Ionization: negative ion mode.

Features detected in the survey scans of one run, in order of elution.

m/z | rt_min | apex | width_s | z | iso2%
146.928 | 9.81 | 1.8e1 | 6 | - | -
261.810 | 9.81 | 1.6e1 | 5 | - | -
219.826 | 9.81 | 1.6e1 | 8 | - | -
271.857 | 9.81 | 1.3e1 | 8 | - | -
535.677 | 9.81 | 1.1e1 | 10 | - | -
320.754 | 9.83 | 2.8e1 | 15 | - | -
184.886 | 9.83 | 1.5e1 | 11 | - | -
118.925 | 9.83 | 1.1e1 | 5 | - | -
401.793 | 9.85 | 2.3e1 | 14 | - | -
260.817 | 9.85 | 2.2e1 | 8 | - | -
636.569 | 9.85 | 1.2e1 | 8 | - | -
472.694 | 9.85 | 9.1e0 | 9 | - | -
362.735 | 9.88 | 2.3e1 | 9 | - | -
425.783 | 9.88 | 1.1e1 | 9 | - | -
114.930 | 9.88 | 8.1e0 | 13 | - | -
150.914 | 9.88 | 6.3e0 | 9 | - | -
304.780 | 9.90 | 3.2e1 | 7 | - | -
307.779 | 9.90 | 2.8e1 | 16 | - | -
259.820 | 9.90 | 2.3e1 | 14 | - | -
296.783 | 9.90 | 1.2e1 | 4 | - | -
129.930 | 9.90 | 9.1e0 | 5 | - | -
670.579 | 9.90 | 7.1e0 | 11 | - | -
340.846 | 9.91 | 2.5e1 | 7 | - | -
166.879 | 9.91 | 1.4e1 | 9 | - | -
292.773 | 9.91 | 9.1e0 | 7 | - | -
192.921 | 9.91 | 9.1e0 | 8 | - | -
430.784 | 9.93 | 1.6e1 | 7 | - | -
366.742 | 9.93 | 1.6e1 | 15 | - | -
732.527 | 9.93 | 1.3e1 | 9 | - | -
166.884 | 9.93 | 1.3e1 | 15 | - | -
102.935 | 9.95 | 3.0e1 | 13 | - | -
542.713 | 9.95 | 1.4e1 | 5 | - | -
342.847 | 9.97 | 2.8e1 | 13 | - | -
621.424 | 9.97 | 1.4e1 | 10 | - | -
187.882 | 9.97 | 1.4e1 | 9 | - | -
483.689 | 9.97 | 1.3e1 | 12 | - | -
199.845 | 9.97 | 1.1e1 | 16 | - | -
112.983 | 9.97 | 7.1e0 | 6 | - | -
188.880 | 9.98 | 1.9e1 | 14 | - | -
319.745 | 9.98 | 1.6e1 | 10 | - | -
248.937 | 9.98 | 1.2e1 | 8 | - | -
101.962 | 9.98 | 8.8e0 | 6 | - | -
247.811 | 10.00 | 9.1e0 | 7 | - | -
305.779 | 10.03 | 2.8e1 | 9 | - | -
634.591 | 10.03 | 1.9e1 | 12 | - | -
118.920 | 10.03 | 1.0e1 | 10 | - | -
200.889 | 10.05 | 3.4e1 | 9 | - | -
260.812 | 10.05 | 2.3e1 | 6 | - | -
158.936 | 10.05 | 6.1e0 | 7 | - | -
305.771 | 10.07 | 2.7e1 | 7 | - | -
531.696 | 10.07 | 1.9e1 | 8 | - | -
250.859 | 10.07 | 9.7e0 | 11 | - | -
142.893 | 10.08 | 2.6e1 | 13 | - | -
176.849 | 10.08 | 2.5e1 | 20 | - | -
240.861 | 10.08 | 2.2e1 | 21 | - | -
316.750 | 10.08 | 1.7e1 | 5 | - | -
527.689 | 10.08 | 1.5e1 | 11 | - | -
206.869 | 10.08 | 1.4e1 | 12 | - | -
270.860 | 10.10 | 3.1e1 | 12 | - | -
217.822 | 10.10 | 2.3e1 | 28 | - | -
118.923 | 10.10 | 1.5e1 | 12 | - | -
789.467 | 10.10 | 5.1e0 | 6 | - | -
636.547 | 10.12 | 7.9e0 | 8 | - | -
140.895 | 10.14 | 2.9e1 | 71 | - | -
430.793 | 10.14 | 1.9e1 | 9 | - | -
224.823 | 10.14 | 6.4e0 | 9 | - | -
560.631 | 10.15 | 8.7e0 | 6 | - | -
621.428 | 10.17 | 1.5e1 | 6 | - | -
299.782 | 10.17 | 1.5e1 | 6 | - | -
430.784 | 10.19 | 1.4e1 | 7 | - | -
187.882 | 10.19 | 1.3e1 | 7 | - | -
503.712 | 10.19 | 1.3e1 | 5 | - | -
459.777 | 10.19 | 1.2e1 | 7 | - | -
655.666 | 10.19 | 6.1e0 | 6 | - | -
401.796 | 10.20 | 2.6e1 | 8 | - | -
490.770 | 10.20 | 1.5e1 | 6 | - | -
418.780 | 10.22 | 2.1e1 | 10 | - | -
486.666 | 10.22 | 1.0e1 | 7 | - | -
145.894 | 10.24 | 2.1e1 | 33 | - | -
258.816 | 10.24 | 2.1e1 | 17 | - | -
531.701 | 10.24 | 1.9e1 | 4 | - | -
542.710 | 10.24 | 9.1e0 | 8 | - | -
268.855 | 10.24 | 7.9e0 | 9 | - | -
302.783 | 10.25 | 2.6e1 | 5 | - | -
260.809 | 10.25 | 2.4e1 | 11 | - | -
544.721 | 10.25 | 6.1e0 | 8 | - | -
137.006 | 10.27 | 1.5e1 | 8 | - | -
247.806 | 10.27 | 1.1e1 | 8 | - | -
128.926 | 10.27 | 9.1e0 | 12 | - | -
300.865 | 10.27 | 8.6e0 | 8 | - | -
316.862 | 10.29 | 1.5e1 | 17 | - | -
390.785 | 10.29 | 1.2e1 | 5 | - | -
126.899 | 10.29 | 1.0e1 | 12 | - | -
118.925 | 10.29 | 9.8e0 | 8 | - | -
250.930 | 10.29 | 9.1e0 | 10 | - | -
368.701 | 10.29 | 7.9e0 | 6 | - | -
146.928 | 10.31 | 2.6e1 | 7 | - | -
218.824 | 10.31 | 2.0e1 | 29 | - | -
249.146 | 10.31 | 1.6e1 | 8 | - | -
136.887 | 10.31 | 1.1e1 | 10 | - | -
340.853 | 10.32 | 3.2e1 | 7 | - | -
261.812 | 10.32 | 2.0e1 | 15 | - | -
112.980 | 10.32 | 9.1e0 | 21 | - | -
174.862 | 10.34 | 3.0e1 | 8 | - | -
262.811 | 10.34 | 2.9e1 | 21 | - | -
148.896 | 10.34 | 2.6e1 | 33 | - | -
256.817 | 10.34 | 2.4e1 | 12 | - | -
143.893 | 10.37 | 3.3e1 | 64 | - | -
190.881 | 10.37 | 2.4e1 | 11 | - | -
474.704 | 10.37 | 8.1e0 | 7 | - | -
627.631 | 10.37 | 8.1e0 | 13 | - | -
653.629 | 10.37 | 8.1e0 | 13 | - | -
220.824 | 10.39 | 2.4e1 | 17 | - | -
216.824 | 10.39 | 1.8e1 | 8 | - | -
475.794 | 10.39 | 1.2e1 | 8 | - | -
306.777 | 10.41 | 3.3e1 | 10 | - | -
344.843 | 10.41 | 3.2e1 | 11 | - | -
342.847 | 10.41 | 2.4e1 | 33 | - | -
418.782 | 10.41 | 2.3e1 | 9 | - | -
245.814 | 10.41 | 1.2e1 | 10 | - | -
176.854 | 10.42 | 2.7e1 | 18 | - | -
307.772 | 10.42 | 1.8e1 | 8 | - | -
324.742 | 10.42 | 1.5e1 | 20 | - | -
271.860 | 10.42 | 9.1e0 | 10 | - | -
295.744 | 10.42 | 6.1e0 | 11 | - | -
318.748 | 10.44 | 2.2e1 | 15 | - | -
118.921 | 10.44 | 1.6e1 | 11 | - | -
171.870 | 10.44 | 1.1e1 | 10 | - | -
246.927 | 10.44 | 7.7e0 | 7 | - | -
340.850 | 10.46 | 3.0e1 | 49 | - | -
308.777 | 10.46 | 2.3e1 | 10 | - | -
261.813 | 10.46 | 2.0e1 | 9 | - | -
184.882 | 10.46 | 1.5e1 | 14 | - | -
444.700 | 10.46 | 1.1e1 | 10 | - | -
306.782 | 10.48 | 2.8e1 | 10 | - | -
234.868 | 10.48 | 1.1e1 | 11 | - | -
112.984 | 10.48 | 9.1e0 | 9 | - | -
187.883 | 10.49 | 1.7e1 | 11 | - | -
429.787 | 10.51 | 3.1e1 | 38 | - | -
307.768 | 10.51 | 1.9e1 | 5 | - | -
158.938 | 10.51 | 1.0e1 | 9 | - | -
479.706 | 10.51 | 9.1e0 | 10 | - | -
240.859 | 10.53 | 2.0e1 | 22 | - | -
237.866 | 10.53 | 1.6e1 | 7 | - | -
244.811 | 10.53 | 1.4e1 | 7 | - | -
410.735 | 10.53 | 1.2e1 | 6 | - | -
206.870 | 10.53 | 1.0e1 | 10 | - | -
268.862 | 10.53 | 7.1e0 | 10 | - | -
148.898 | 10.54 | 2.2e1 | 14 | - | -
118.924 | 10.54 | 1.5e1 | 12 | - | -
243.856 | 10.54 | 9.1e0 | 14 | - | -
112.981 | 10.54 | 7.2e0 | 11 | - | -
320.741 | 10.56 | 2.4e1 | 9 | - | -
199.849 | 10.56 | 1.1e1 | 7 | - | -
322.746 | 10.58 | 2.4e1 | 28 | - | -
256.819 | 10.59 | 2.1e1 | 9 | - | -
146.932 | 10.59 | 1.7e1 | 6 | - | -
430.787 | 10.59 | 1.4e1 | 15 | - | -
484.720 | 10.59 | 1.0e1 | 8 | - | -
418.965 | 10.61 | 2.2e1 | 9 | - | -
358.743 | 10.61 | 1.4e1 | 5 | - | -
304.777 | 10.63 | 3.1e1 | 24 | - | -
202.885 | 10.63 | 2.0e1 | 17 | - | -
189.847 | 10.63 | 1.5e1 | 12 | - | -
222.820 | 10.63 | 1.5e1 | 6 | - | -
644.620 | 10.63 | 1.0e1 | 12 | - | -
305.775 | 10.65 | 2.6e1 | 8 | - | -
145.894 | 10.65 | 2.1e1 | 16 | - | -
217.819 | 10.65 | 1.3e1 | 8 | - | -
126.900 | 10.65 | 1.3e1 | 5 | - | -
101.924 | 10.65 | 9.1e0 | 10 | - | -
252.851 | 10.65 | 7.2e0 | 6 | - | -
262.808 | 10.66 | 2.3e1 | 9 | - | -
296.785 | 10.66 | 1.5e1 | 9 | - | -
299.775 | 10.66 | 1.1e1 | 6 | - | -
175.862 | 10.68 | 1.1e1 | 9 | - | -
638.688 | 10.68 | 9.1e0 | 13 | - | -
244.817 | 10.70 | 1.6e1 | 10 | - | -
430.799 | 10.70 | 1.2e1 | 7 | - | -
643.554 | 10.70 | 1.1e1 | 5 | - | -
542.725 | 10.70 | 8.5e0 | 17 | - | -
508.640 | 10.70 | 8.1e0 | 7 | - | -
270.857 | 10.71 | 3.3e1 | 24 | - | -
429.787 | 10.71 | 2.6e1 | 9 | - | -
137.006 | 10.71 | 1.4e1 | 14 | - | -
344.851 | 10.73 | 2.7e1 | 11 | - | -
308.774 | 10.73 | 2.6e1 | 14 | - | -
258.813 | 10.73 | 2.0e1 | 9 | - | -
112.984 | 10.73 | 1.0e1 | 5 | - | -
189.842 | 10.73 | 9.2e0 | 8 | - | -
344.844 | 10.75 | 2.7e1 | 11 | - | -
242.860 | 10.75 | 1.8e1 | 10 | - | -
457.785 | 10.75 | 1.6e1 | 19 | - | -
298.790 | 10.75 | 1.2e1 | 10 | - | -
679.581 | 10.75 | 9.1e0 | 9 | - | -
423.241 | 10.76 | 2.7e1 | 23 | - | -
431.783 | 10.76 | 9.6e0 | 10 | - | -
129.931 | 10.76 | 8.1e0 | 20 | - | -
189.876 | 10.78 | 8.1e0 | 14 | - | -
101.965 | 10.78 | 6.1e0 | 17 | - | -
